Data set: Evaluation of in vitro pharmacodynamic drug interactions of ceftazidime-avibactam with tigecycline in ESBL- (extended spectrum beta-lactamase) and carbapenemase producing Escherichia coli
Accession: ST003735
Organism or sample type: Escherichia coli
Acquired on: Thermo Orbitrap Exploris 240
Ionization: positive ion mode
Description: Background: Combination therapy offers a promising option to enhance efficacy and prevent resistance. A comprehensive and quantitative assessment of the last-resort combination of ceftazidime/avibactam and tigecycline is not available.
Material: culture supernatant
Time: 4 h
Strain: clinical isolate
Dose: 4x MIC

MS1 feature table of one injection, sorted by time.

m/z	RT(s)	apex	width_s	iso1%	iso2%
166.0861	1044	3.8e6	9	-	-
72.0806	1045	2.2e6	6	-	-
117.0739	1045	9.8e5	5	-	-
86.0963	1050	6.6e6	5	-	-
438.2707	1050	2.6e6	16	-	-
150.0581	1050	2.5e6	23	-	-
90.0548	1050	2.1e6	16	-	-
104.0705	1050	1.2e6	17	-	-
439.2743	1053	5.9e5	16	15	-
166.0861	1054	4.0e6	9	-	-
219.6391	1054	1.2e6	16	21	-
86.0963	1059	6.4e6	11	-	-
90.0548	1060	2.0e6	7	-	-
118.0861	1061	3.1e6	9	-	-
166.0860	1062	3.9e6	7	-	-
120.0653	1062	1.1e6	6	-	-
104.0705	1067	1.2e6	52	-	-
90.0548	1068	2.0e6	5	-	-
72.0806	1069	2.1e6	6	-	-
103.1228	1069	1.3e6	6	-	-
86.0963	1071	6.1e6	8	-	-
150.0581	1071	2.4e6	11	-	-
117.0738	1071	9.5e5	31	-	-
103.1229	1073	1.2e6	10	-	-
86.0963	1074	6.2e6	7	-	-
120.0653	1074	1.2e6	13	-	-
166.0861	1075	4.0e6	11	-	-
72.0806	1075	2.0e6	5	-	-
118.0861	1078	3.1e6	27	-	-
90.0548	1078	2.2e6	12	-	-
72.0806	1078	2.0e6	3	-	-
100.0756	1082	5.7e5	28	-	-
166.0861	1083	4.2e6	6	-	-
90.0548	1083	2.2e6	7	-	-
103.1229	1083	1.3e6	27	-	-
120.0654	1083	1.3e6	24	-	-
132.1017	1083	6.5e6	6	-	-
86.0963	1083	6.1e6	6	-	-
76.0392	1083	5.5e5	15	-	-
120.0806	1084	9.1e5	6	-	-
76.0391	1091	5.6e5	5	-	-
132.1017	1092	6.6e6	15	-	-
150.0581	1092	2.5e6	21	-	-
72.0806	1092	2.0e6	17	-	-
86.0963	1093	5.4e6	6	-	-
166.0861	1093	4.2e6	21	-	-
90.0548	1094	2.2e6	8	-	-
120.0806	1095	9.4e5	13	-	-
118.0861	1097	3.0e6	12	-	-
72.0806	1097	1.9e6	6	-	-
76.0392	1098	6.5e5	3	-	-
86.0963	1099	5.2e6	6	-	-
90.0548	1099	2.3e6	24	-	-
86.0963	1103	4.9e6	6	-	-
72.0806	1106	1.8e6	5	-	-
104.0705	1106	1.1e6	6	-	-
103.1229	1107	9.3e5	7	-	-
132.1017	1107	6.1e6	15	-	-
86.0963	1107	5.1e6	8	-	-
118.0861	1107	2.7e6	9	-	-
76.0392	1107	6.2e5	11	-	-
123.0848	1108	5.3e5	6	-	-
150.0581	1111	2.3e6	13	-	-
86.0963	1114	4.7e6	11	6	-
118.0861	1116	2.7e6	10	-	-
103.1229	1117	9.0e5	5	-	-
166.0861	1121	4.3e6	26	-	-
103.1229	1121	8.5e5	7	-	-
76.0392	1123	6.7e5	14	-	-
90.0548	1124	2.2e6	19	-	-
118.0861	1125	2.8e6	20	-	-
86.0963	1126	4.6e6	7	-	-
150.0582	1126	2.4e6	15	-	-
86.0963	1128	4.4e6	4	-	-
76.0391	1129	5.8e5	5	-	-
132.1017	1130	6.1e6	15	-	-
86.0963	1130	4.8e6	3	-	-
86.0963	1132	4.4e6	6	-	-
72.0806	1132	1.8e6	17	-	-
103.1229	1137	7.7e5	7	-	-
90.0548	1138	2.1e6	11	-	-
76.0392	1138	6.5e5	10	-	-
86.0963	1143	4.4e6	13	-	-
150.0582	1143	2.3e6	8	-	-
132.0654	1144	7.5e5	13	-	-
76.0392	1145	6.5e5	14	-	-
60.0443	1145	6.2e5	18	-	-
120.0654	1146	1.3e6	34	-	-
103.1229	1146	7.1e5	11	-	-
118.0861	1146	2.6e6	5	-	-
166.0861	1148	4.0e6	23	-	-
150.0581	1149	2.2e6	21	-	-
90.0548	1149	2.1e6	7	-	-
72.0807	1151	1.7e6	6	-	-
60.0443	1155	6.5e5	6	-	-
72.0806	1156	1.7e6	6	-	-
86.0963	1158	3.9e6	4	-	-
104.0705	1158	9.9e5	14	-	-
118.0861	1159	2.5e6	16	-	-
60.0443	1164	7.4e5	9	-	-
76.0392	1164	6.5e5	20	-	-
72.0806	1165	1.6e6	5	-	-
117.0740	1165	9.3e5	4	-	-
72.0806	1168	1.7e6	13	-	-
118.0861	1169	2.5e6	5	-	-
120.0654	1169	1.3e6	13	-	-
132.0653	1169	8.0e5	11	-	-
90.0548	1171	2.0e6	9	-	-
118.0861	1172	2.4e6	10	-	-
150.0581	1172	2.3e6	4	-	-
60.0443	1172	7.1e5	12	-	-
130.0497	1172	5.3e5	4	-	-
103.1228	1174	7.0e5	12	-	-
132.1017	1178	5.6e6	19	-	-
166.0860	1178	4.1e6	30	-	-
120.0653	1178	1.3e6	11	-	-
86.0963	1179	3.9e6	6	-	-
76.0392	1179	6.5e5	14	-	-
86.0963	1182	3.6e6	5	-	-
72.0806	1183	1.6e6	6	-	-
60.0443	1184	8.1e5	10	-	-
132.1017	1186	5.4e6	6	-	-
90.0548	1186	2.0e6	14	-	-
72.0806	1186	1.6e6	10	-	-
103.1228	1187	6.0e5	18	-	-
86.0963	1190	3.7e6	8	-	-
132.1017	1192	5.4e6	3	-	-
86.0963	1192	3.7e6	9	-	-
132.0653	1192	7.9e5	8	-	-
120.0653	1196	1.2e6	5	-	-
132.0653	1196	7.9e5	5	-	-
